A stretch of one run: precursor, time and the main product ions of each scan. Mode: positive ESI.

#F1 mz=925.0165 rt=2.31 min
321.931  3, 340.927  2, 341.935  3, 433.952  2, 453.947  5, 454.943  2, 545.955  3, 565.966  6, 566.972  2, 657.959  3, 677.973  12, 678.971  6, 789.992  9, 790.993  6, 922.010  100, 923.011  50

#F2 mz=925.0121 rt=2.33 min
247.931  2, 250.913  2, 321.930  4, 342.919  2, 431.950  2, 454.934  2, 545.959  2, 563.954  3, 565.960  6, 677.976  14, 678.970  3, 789.991  10, 790.998  4, 922.011  100, 923.015  46

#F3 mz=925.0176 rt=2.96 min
321.928  3, 431.943  2, 433.943  2, 453.946  4, 565.964  5, 566.941  2, 675.985  2, 677.974  11, 678.981  6, 789.991  16, 790.994  6, 808.000  2, 922.008  100, 923.014  39

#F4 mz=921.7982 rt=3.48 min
196.960  10, 238.951  10, 247.937  8, 256.960  8, 319.930  9, 321.928  24, 329.965  7, 341.938  9, 361.941  7, 413.932  8, 431.946  12, 433.935  7, 441.989  8, 451.950  10, 452.954  6, 453.945  29, 454.934  9, 543.955  9, 545.950  13, 563.962  7, 565.963  30, 566.952  12, 677.976  85, 678.973  22, 769.967  19, 789.989  100, 790.989  22, 807.999  8

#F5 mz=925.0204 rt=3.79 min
185.949  2, 247.929  2, 319.928  3, 433.946  2, 453.951  3, 545.959  2, 565.962  7, 657.963  3, 677.976  12, 678.984  3, 789.995  10, 790.995  6, 922.010  100, 923.011  52, 925.007  2

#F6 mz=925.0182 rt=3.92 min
321.921  2, 433.939  2, 453.947  5, 454.923  3, 543.963  2, 545.956  3, 565.954  8, 675.972  2, 677.981  10, 678.973  3, 789.994  9, 790.994  2, 921.883  2, 922.011  100, 923.014  32, 925.013  3

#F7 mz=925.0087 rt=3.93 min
238.955  2, 248.916  2, 321.930  2, 453.954  3, 454.945  3, 565.957  5, 657.972  2, 677.974  6, 678.967  4, 789.991  12, 790.992  3, 922.011  100, 923.013  37

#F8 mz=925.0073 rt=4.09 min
175.983  2, 185.949  2, 236.958  2, 250.919  2, 319.928  2, 321.929  5, 433.946  4, 453.944  4, 565.966  11, 657.958  2, 657.991  3, 677.972  10, 678.982  4, 789.995  19, 790.995  4, 791.972  3, 922.009  100, 923.012  39

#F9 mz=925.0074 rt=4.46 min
175.992  2, 250.913  3, 319.934  2, 321.923  5, 453.947  4, 454.939  3, 565.955  3, 566.973  2, 657.960  4, 677.980  6, 678.956  3, 789.989  14, 790.994  5, 922.010  100, 923.015  37, 923.122  2

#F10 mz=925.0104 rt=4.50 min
154.998  2, 247.930  3, 321.929  2, 342.917  3, 433.939  3, 451.949  4, 453.948  4, 454.925  2, 565.961  8, 566.957  3, 657.966  3, 677.972  11, 789.984  11, 790.995  4, 922.010  100, 922.249  3, 923.015  43, 925.015  2

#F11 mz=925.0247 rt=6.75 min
321.931  5, 341.931  2, 342.921  2, 453.939  6, 543.965  2, 545.976  4, 565.962  5, 566.957  4, 657.950  3, 657.983  3, 677.977  13, 678.969  4, 679.967  2, 789.993  17, 790.088  2, 790.998  4, 791.979  3, 922.012  100, 922.794  2, 923.012  28

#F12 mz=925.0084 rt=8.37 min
245.934  2, 319.934  2, 320.915  3, 321.924  3, 339.939  2, 342.931  3, 442.236  2, 453.949  3, 474.962  2, 543.952  2, 545.948  2, 565.960  5, 655.978  2, 657.971  3, 677.982  13, 678.989  6, 789.993  15, 790.998  3, 922.013  100, 923.010  33

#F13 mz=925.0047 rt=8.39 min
149.949  3, 175.984  2, 194.946  3, 229.929  4, 247.017  2, 249.924  2, 268.002  2, 292.925  2, 301.921  4, 319.935  3, 339.938  3, 422.745  2, 431.949  2, 433.935  3, 453.950  5, 454.924  3, 565.972  8, 566.957  3, 577.827  2, 677.977  10, 678.969  4, 769.981  2, 789.988  19, 790.991  8, 807.999  3, 921.859  4, 922.010  100, 923.013  58

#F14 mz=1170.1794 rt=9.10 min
109.938  8, 165.090  9, 218.979  9, 247.048  9, 249.181  100, 250.190  18, 253.100  11, 279.112  9, 426.938  10, 440.989  8, 470.002  12, 614.365  10, 703.049  13, 739.387  10, 750.971  10, 795.732  9, 801.187  11, 822.624  11, 828.457  8, 861.738  10, 878.639  14, 880.811  8, 881.313  8, 943.995  33, 945.003  18, 974.804  8, 976.171  10, 978.629  10

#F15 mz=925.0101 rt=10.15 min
158.959  4, 167.941  2, 229.924  4, 245.963  2, 250.909  2, 254.924  2, 258.963  2, 277.919  3, 319.933  2, 321.926  4, 322.935  2, 341.974  3, 408.672  2, 451.974  2, 453.950  2, 566.966  3, 657.953  2, 677.981  8, 678.960  5, 744.721  3, 789.996  16, 790.965  4, 821.616  2, 839.255  3, 921.036  2, 922.006  100, 923.011  36, 925.002  3

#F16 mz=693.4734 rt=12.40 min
113.059  13, 150.013  9, 226.940  11, 242.056  9, 245.920  10, 288.919  10, 311.163  11, 349.003  11, 357.149  6, 388.097  8, 467.778  12, 518.306  8, 577.086  9, 581.824  13, 586.789  12, 638.685  11, 693.477  100

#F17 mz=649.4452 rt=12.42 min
107.073  4, 107.973  4, 117.088  4, 175.035  5, 178.020  5, 190.965  3, 205.161  4, 226.948  4, 252.875  5, 264.903  4, 306.873  5, 306.901  4, 315.181  4, 333.936  5, 340.904  4, 371.212  4, 388.859  4, 409.454  4, 417.186  3, 420.824  4, 508.794  4, 510.712  3, 530.791  5, 541.237  5, 586.620  4, 588.270  4, 603.355  3, 649.449  100

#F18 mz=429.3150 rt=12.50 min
158.963  8, 178.201  9, 226.953  9, 235.991  8, 309.133  7, 311.293  16, 315.991  7, 337.276  11, 371.167  7, 425.357  8, 429.316  100

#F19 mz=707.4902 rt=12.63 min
97.955  7, 120.990  7, 128.954  7, 158.962  4, 228.063  6, 228.952  6, 236.918  4, 294.955  5, 311.296  6, 325.275  4, 345.176  7, 355.278  5, 371.158  7, 371.205  6, 390.783  5, 408.866  4, 493.237  5, 495.246  5, 497.316  5, 517.359  6, 571.300  6, 596.782  5, 650.474  5, 693.393  7, 695.890  5, 698.744  6, 704.803  8, 707.489  100

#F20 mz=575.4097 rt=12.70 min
155.111  7, 158.957  6, 202.978  6, 231.106  7, 277.147  5, 305.195  5, 332.269  5, 372.172  5, 393.199  5, 402.033  6, 422.688  6, 463.380  8, 490.999  5, 511.414  5, 519.253  5, 519.417  6, 572.362  6, 572.881  5, 573.537  6, 575.413  100

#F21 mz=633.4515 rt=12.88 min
147.116  7, 158.960  14, 159.977  5, 199.103  5, 226.951  30, 252.869  8, 258.906  5, 305.178  5, 320.867  5, 352.974  5, 393.088  6, 404.059  6, 430.251  5, 445.304  6, 446.166  4, 454.278  5, 485.260  5, 536.465  6, 599.391  6, 600.376  5, 610.061  5, 614.390  4, 621.807  4, 625.973  5, 631.308  6, 631.458  5, 631.508  6, 633.452  100

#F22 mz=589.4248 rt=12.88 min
182.900  4, 184.884  4, 200.948  3, 202.901  5, 228.132  4, 243.122  3, 259.954  4, 267.016  5, 284.787  4, 292.081  5, 320.290  4, 335.250  4, 337.938  4, 379.185  5, 381.191  4, 407.973  5, 480.153  5, 484.673  5, 485.681  4, 486.252  4, 488.273  4, 502.412  4, 516.531  5, 542.451  4, 553.877  4, 554.069  4, 587.538  4, 589.427  100

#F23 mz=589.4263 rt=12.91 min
158.962  8, 184.235  7, 184.890  16, 207.202  10, 226.937  8, 232.898  7, 234.998  9, 235.084  9, 264.146  8, 265.963  8, 317.908  7, 319.219  7, 320.854  12, 365.034  7, 373.167  7, 374.171  10, 407.302  10, 441.304  5, 555.302  8, 587.412  5, 587.555  30, 589.426  100

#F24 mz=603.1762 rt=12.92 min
128.952  25, 136.116  27, 158.957  27, 186.128  21, 198.968  21, 226.947  100, 227.952  21, 242.942  25, 265.955  52, 294.947  24, 354.273  26, 384.279  22, 457.291  30, 467.203  47, 468.206  24, 471.366  22, 479.490  27, 501.284  24, 523.316  26, 534.351  21, 534.406  24, 537.414  24, 557.494  21, 557.546  23, 564.636  23, 584.549  21, 587.435  29, 600.427  30

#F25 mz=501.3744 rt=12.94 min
129.113  3, 158.967  10, 159.130  4, 183.897  3, 191.030  3, 202.901  3, 226.956  3, 227.766  3, 260.770  3, 289.085  3, 297.013  3, 302.222  4, 324.869  3, 438.351  2, 441.503  3, 449.033  3, 462.228  3, 462.438  3, 475.654  3, 480.523  3, 499.391  2, 501.374  100

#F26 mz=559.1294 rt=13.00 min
148.008  9, 158.964  7, 226.937  8, 248.160  8, 271.894  6, 272.143  8, 286.012  8, 296.252  10, 299.371  6, 305.337  6, 306.897  8, 365.772  8, 368.342  6, 399.821  7, 433.510  5, 487.323  6, 538.688  6, 544.070  5, 557.433  6, 559.130  100

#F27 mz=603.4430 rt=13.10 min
128.957  7, 130.001  7, 142.088  7, 179.002  8, 184.170  7, 185.092  7, 213.140  7, 229.014  7, 266.983  9, 284.088  7, 301.208  8, 366.911  9, 384.014  8, 392.962  8, 397.310  7, 430.341  7, 453.243  8, 466.311  10, 467.203  8, 565.242  16, 571.457  7, 586.437  8, 598.485  8, 598.597  10, 601.156  7, 601.479  17, 601.600  7, 603.442  100

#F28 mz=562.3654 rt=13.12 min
107.967  7, 144.083  7, 158.967  6, 218.905  5, 218.926  5, 226.954  12, 281.298  5, 299.302  6, 321.217  6, 359.160  5, 410.880  6, 429.293  5, 431.933  6, 462.203  5, 477.139  5, 487.371  7, 489.403  5, 503.291  6, 526.005  6, 526.348  6, 526.645  5, 545.784  7, 548.359  5, 559.416  57, 559.508  6, 560.419  41, 560.690  5, 562.368  100

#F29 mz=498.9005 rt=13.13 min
118.055  12, 128.144  20, 129.153  10, 156.138  38, 157.135  9, 158.964  82, 160.966  12, 170.107  16, 172.113  28, 174.114  16, 189.053  11, 199.955  11, 201.122  11, 226.951  100, 279.245  9, 290.013  9, 295.092  10, 301.206  10, 352.103  10, 354.104  27, 379.181  9, 429.170  9, 429.293  11, 455.133  9, 457.126  15, 463.277  10, 496.862  14, 497.334  9

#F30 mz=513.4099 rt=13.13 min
122.091  7, 158.967  8, 163.005  7, 164.811  9, 172.115  8, 213.835  10, 217.265  8, 218.167  7, 225.868  7, 242.923  6, 263.189  8, 282.129  7, 303.258  9, 385.181  7, 421.453  8, 463.102  7, 467.223  7, 476.783  9, 481.086  9, 508.969  8, 513.408  100

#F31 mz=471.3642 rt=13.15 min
116.052  3, 129.990  7, 135.004  3, 158.962  3, 171.107  3, 172.109  3, 200.068  3, 200.952  3, 211.140  3, 269.111  4, 270.337  3, 282.838  3, 301.230  3, 321.188  3, 337.733  2, 362.729  3, 424.179  4, 466.148  2, 469.384  10, 469.687  3, 471.364  100

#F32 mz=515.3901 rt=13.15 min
104.024  5, 105.073  5, 156.144  5, 172.116  4, 189.924  5, 208.165  4, 243.951  6, 390.000  5, 404.239  5, 421.237  4, 429.306  4, 430.172  5, 457.321  5, 504.819  4, 508.991  3, 513.338  3, 513.410  18, 515.393  100

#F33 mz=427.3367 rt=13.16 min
132.049  7, 137.999  6, 158.964  5, 168.889  7, 208.870  6, 286.718  5, 289.837  6, 311.282  5, 366.446  6, 381.914  5, 387.266  5, 402.049  6, 425.073  5, 425.346  5, 425.479  7, 427.339  100

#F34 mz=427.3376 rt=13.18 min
158.015  5, 158.866  5, 213.076  6, 240.868  5, 271.989  6, 276.104  5, 282.875  6, 311.293  6, 357.980  4, 387.105  5, 390.173  5, 424.441  4, 425.353  6, 427.338  100

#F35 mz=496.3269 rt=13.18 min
124.114  8, 129.135  10, 156.141  10, 156.988  7, 158.966  25, 172.117  12, 175.955  7, 225.043  6, 226.951  56, 227.967  8, 268.035  8, 285.032  5, 292.196  7, 323.179  10, 352.103  6, 353.105  7, 354.085  9, 362.225  9, 395.174  7, 419.237  7, 427.328  9, 455.117  6, 457.126  12, 493.299  8, 493.374  7, 494.466  9, 494.555  7, 496.327  100

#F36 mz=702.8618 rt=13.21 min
129.052  5, 129.987  6, 158.964  52, 198.009  5, 200.845  8, 202.032  5, 204.999  6, 226.951  100, 252.926  6, 272.932  5, 273.133  7, 293.992  5, 294.935  10, 295.859  5, 299.202  6, 301.205  7, 329.246  5, 339.286  12, 362.927  13, 430.934  8, 437.181  6, 506.292  5, 575.122  6, 635.455  6, 669.974  6, 672.449  5, 699.955  5, 700.977  6

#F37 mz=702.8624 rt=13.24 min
104.031  9, 107.065  9, 118.003  10, 158.964  43, 160.969  8, 222.130  9, 226.761  11, 226.951  100, 227.832  8, 227.951  15, 266.113  8, 272.219  10, 358.184  12, 362.927  13, 362.968  8, 364.236  9, 372.191  8, 385.232  8, 456.844  11, 467.335  12, 643.528  10, 667.925  10, 699.491  8, 699.644  9, 699.976  19, 700.018  8, 700.365  10, 700.513  8

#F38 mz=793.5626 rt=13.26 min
95.082  9, 158.964  7, 181.951  7, 226.950  10, 239.958  6, 270.917  6, 305.153  5, 318.892  7, 331.895  6, 373.390  5, 385.036  7, 388.265  6, 388.858  5, 414.179  6, 422.876  6, 433.290  6, 443.307  7, 457.402  8, 494.502  7, 533.380  7, 588.571  7, 596.340  6, 683.201  5, 710.372  6, 731.108  6, 755.510  6, 791.465  7, 793.563  100

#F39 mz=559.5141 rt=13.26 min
95.088  9, 129.987  13, 130.994  9, 200.138  11, 204.851  11, 227.099  11, 346.153  9, 363.727  13, 365.277  12, 381.304  10, 385.173  13, 385.236  10, 386.768  9, 500.290  8, 503.541  13, 520.887  16, 536.354  9, 538.005  14, 557.593  8, 559.514  100

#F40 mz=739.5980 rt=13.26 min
102.875  6, 128.131  6, 158.965  12, 203.111  8, 226.950  27, 227.120  5, 242.939  6, 259.925  6, 265.967  8, 287.136  5, 298.925  7, 307.958  6, 308.731  7, 354.262  5, 357.239  5, 381.296  100, 382.298  39, 385.181  8, 385.240  5, 401.929  5, 402.887  6, 429.310  6, 430.903  7, 461.737  6, 467.223  6, 562.326  6, 585.339  7, 736.549  6

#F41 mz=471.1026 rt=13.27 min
115.949  5, 116.053  56, 118.124  6, 128.146  5, 129.992  6, 133.089  6, 140.135  5, 140.180  5, 145.851  5, 146.097  6, 147.080  5, 164.880  6, 172.015  6, 172.115  100, 173.117  10, 174.017  5, 174.120  5, 180.978  6, 184.886  6, 197.964  6, 204.082  5, 256.069  5, 262.189  5, 268.032  15, 272.104  5, 286.047  6, 288.034  6, 471.100  8

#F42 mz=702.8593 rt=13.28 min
139.081  5, 145.928  7, 158.963  20, 165.881  5, 170.055  5, 172.109  5, 182.158  5, 185.135  5, 216.846  6, 226.951  100, 227.954  11, 265.966  7, 362.920  14, 363.251  5, 399.296  5, 430.924  8, 443.927  6, 471.254  6, 474.127  5, 478.967  5, 528.391  5, 543.346  6, 569.314  5, 682.680  5, 699.482  8, 699.975  5, 700.463  6, 700.495  12

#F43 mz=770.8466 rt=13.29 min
106.956  10, 111.131  7, 119.073  11, 139.138  8, 154.010  7, 158.963  30, 159.968  9, 202.898  9, 215.149  7, 226.951  100, 227.953  15, 230.000  7, 253.975  9, 287.227  7, 294.938  21, 350.835  8, 362.925  31, 385.164  7, 388.862  14, 430.912  24, 434.889  7, 465.233  7, 517.295  7, 634.873  9, 705.513  10, 706.523  13, 736.969  7, 737.483  7

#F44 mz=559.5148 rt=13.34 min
158.962  7, 158.967  6, 226.953  5, 227.958  6, 259.044  6, 282.283  9, 291.160  9, 293.143  8, 309.014  6, 309.995  7, 310.770  6, 317.983  7, 358.101  7, 385.184  5, 500.331  9, 516.984  6, 531.663  5, 547.912  6, 555.373  7, 556.832  6, 557.377  4, 557.439  7, 557.485  6, 559.516  100

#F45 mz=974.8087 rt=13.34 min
158.963  27, 225.934  8, 226.952  100, 227.960  12, 228.960  9, 265.969  9, 268.945  8, 279.152  8, 294.938  17, 310.672  8, 320.863  9, 320.889  14, 326.277  9, 330.255  9, 362.925  55, 401.251  9, 430.917  33, 446.864  9, 498.752  9, 498.899  12, 503.801  10, 508.134  8, 531.493  10, 559.516  20, 570.883  8, 634.909  9, 750.491  8, 838.824  8

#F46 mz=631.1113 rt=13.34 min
112.945  9, 148.969  11, 149.988  11, 158.962  38, 169.054  10, 226.952  100, 233.111  10, 233.850  12, 242.930  9, 266.994  10, 283.056  10, 288.947  10, 294.846  9, 362.927  22, 372.299  10, 400.251  9, 427.305  13, 469.187  9, 561.515  9, 564.438  9, 564.481  9, 572.801  10, 585.532  9, 598.398  9, 599.416  11, 629.443  15, 629.497  10, 631.114  18

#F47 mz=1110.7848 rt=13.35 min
158.967  24, 204.188  7, 216.920  7, 226.951  100, 227.957  6, 265.960  15, 294.937  13, 362.924  36, 401.949  7, 420.514  8, 430.910  37, 437.161  8, 471.099  7, 498.900  10, 499.370  8, 499.930  7, 520.320  7, 540.904  9, 566.884  32, 568.901  7, 599.090  7, 600.450  8, 608.892  7, 634.878  13, 641.148  8, 702.867  12, 772.852  8, 1101.317  7

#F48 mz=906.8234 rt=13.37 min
120.046  7, 134.058  7, 155.885  6, 158.965  30, 180.978  6, 181.047  7, 226.854  6, 226.951  100, 270.982  6, 271.713  7, 287.109  6, 294.934  20, 311.282  6, 362.925  55, 378.925  12, 399.913  6, 404.811  8, 430.910  32, 432.934  7, 434.904  7, 441.959  7, 444.868  6, 498.910  13, 499.378  6, 521.873  7, 634.890  11, 681.682  7, 690.916  7

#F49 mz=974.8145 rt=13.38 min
158.964  12, 163.847  8, 164.921  7, 204.088  7, 226.951  100, 227.949  6, 242.924  6, 265.960  6, 290.020  6, 292.949  6, 294.939  13, 307.082  7, 329.246  8, 337.389  7, 347.844  7, 355.394  6, 362.926  44, 391.665  8, 401.929  7, 427.880  7, 430.914  27, 443.324  8, 498.895  13, 502.273  6, 522.929  8, 542.910  7, 559.510  12, 634.865  10

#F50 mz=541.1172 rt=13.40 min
132.986  7, 147.063  7, 162.000  7, 197.970  10, 204.153  6, 225.082  10, 226.946  6, 230.949  6, 242.920  6, 266.984  7, 281.338  8, 287.011  6, 299.323  6, 299.884  6, 300.064  6, 310.306  8, 339.161  7, 385.180  6, 396.196  7, 415.448  8, 446.544  6, 492.164  6, 509.287  8, 509.445  6, 537.562  6, 539.284  6, 539.391  6, 541.122  100

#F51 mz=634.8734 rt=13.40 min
136.056  7, 158.964  76, 164.099  10, 190.990  8, 221.949  7, 226.951  100, 226.997  9, 227.952  11, 228.966  8, 230.154  11, 283.267  22, 290.898  9, 294.938  13, 295.215  9, 301.914  8, 319.155  7, 321.866  7, 357.276  7, 360.874  8, 436.986  7, 564.088  7, 565.422  9, 567.283  8, 598.399  9, 598.905  10, 611.940  7, 633.151  10, 633.274  7

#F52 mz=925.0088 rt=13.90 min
247.927  2, 248.922  2, 296.170  2, 341.939  2, 433.939  3, 451.949  3, 453.936  3, 565.962  6, 566.958  3, 657.973  4, 677.978  15, 678.973  3, 679.966  2, 789.997  18, 790.973  4, 791.990  2, 838.950  2, 863.530  3, 922.010  100, 922.136  4, 922.188  2, 922.326  2, 922.544  2, 923.012  40

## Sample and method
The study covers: Coussarea curvigemmia, Faramea occidentalis, Palicourea guianensis, Psychotria acuminata
Instrument: impact
Preparation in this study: Plant extracts analysed at 10x, 20x or 100x dilution by LC-MS/MS on a Bruker impact QTOF.
Sample: material: plant extract; dose: 100x dilution
Title: Psychotria Plant Extracts
Keywords: Psychotria, Plant
Accession: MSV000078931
